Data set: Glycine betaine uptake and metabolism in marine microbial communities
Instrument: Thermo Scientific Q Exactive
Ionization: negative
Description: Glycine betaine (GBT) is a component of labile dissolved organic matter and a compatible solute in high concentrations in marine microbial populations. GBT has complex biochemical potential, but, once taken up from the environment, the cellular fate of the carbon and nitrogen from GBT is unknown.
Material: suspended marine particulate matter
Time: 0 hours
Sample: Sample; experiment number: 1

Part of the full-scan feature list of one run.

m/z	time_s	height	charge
217.108	552	4.2e4	-
517.988	553	3.8e4	-
128.998	553	3.2e4	-
96.921	554	1.8e5	-
128.034	554	5.5e4	-
169.097	554	4.2e4	-
182.093	554	3.5e4	-
382.486	555	2.9e4	-
94.956	555	2.7e4	-
99.019	556	6.7e4	-
288.877	556	4.3e4	-
176.825	557	3.5e4	-
61.002	558	2.6e5	-
127.075	558	6.1e4	-
250.049	558	5.5e4	-
88.039	558	4.3e4	-
124.121	558	3.7e4	-
358.980	559	5.0e4	-
489.491	559	3.6e4	-
208.061	559	3.1e4	-
66.008	560	1.6e5	-
99.019	560	9.4e4	-
177.077	560	7.6e4	-
69.008	560	7.6e4	-
202.073	560	7.2e4	-
80.024	560	6.1e4	-
132.029	560	6.1e4	-
111.055	560	5.6e4	-
146.035	560	5.0e4	-
160.062	560	4.5e4	-
146.054	560	4.3e4	-
190.073	560	4.2e4	-
463.987	560	4.0e4	-
164.046	560	3.9e4	-
141.000	560	3.6e4	-
194.803	560	3.4e4	-
112.998	561	2.9e5	-
138.859	561	3.8e4	-
89.968	562	2.9e5	-
149.046	562	8.0e4	-
186.043	562	3.7e4	-
164.839	562	3.4e4	-
435.489	562	3.3e4	-
595.497	562	2.9e4	-
132.056	563	5.5e5	1
145.051	563	4.4e5	-
131.035	563	3.8e5	-
130.040	563	3.1e5	-
171.066	563	2.9e5	-
120.056	563	2.6e5	-
157.051	563	2.2e5	-
159.067	563	1.9e5	-
186.078	563	1.6e5	-
60.869	563	1.5e5	-
144.056	563	1.4e5	-
147.067	563	1.3e5	-
93.008	563	1.3e5	-
175.062	563	1.1e5	-
198.078	563	1.1e5	-
189.077	563	9.8e4	-
213.089	563	9.1e4	-
116.024	563	8.3e4	-
162.066	563	7.7e4	-
146.071	563	7.6e4	-
89.013	563	7.0e4	-
161.046	563	6.7e4	-
225.089	563	6.7e4	-
121.040	563	6.4e4	-
119.024	563	6.4e4	-
160.051	563	6.2e4	-
200.093	563	5.7e4	-
133.040	563	5.1e4	-
201.077	563	5.1e4	-
216.088	563	5.0e4	-
183.067	563	4.7e4	-
228.089	563	4.0e4	-
96.055	563	3.9e4	-
84.027	563	3.5e4	-
87.971	564	5.1e5	-
60.967	564	4.5e5	-
330.481	564	1.1e5	-
168.033	564	4.1e4	-
60.983	564	2.5e5	-
187.097	565	1.8e5	-
61.006	565	4.4e4	-
130.995	565	1.9e4	-
244.082	566	6.8e5	1
199.970	566	8.8e4	-
331.480	566	7.5e4	-
332.478	566	4.8e4	-
288.877	566	3.4e4	-
624.994	566	3.1e4	-
195.975	567	7.7e5	-
142.972	567	7.2e5	-
193.978	567	5.6e5	-
89.968	567	4.2e5	-
74.939	567	3.5e5	-
144.969	567	2.4e5	-
301.982	567	2.0e5	-
303.979	567	1.5e5	-
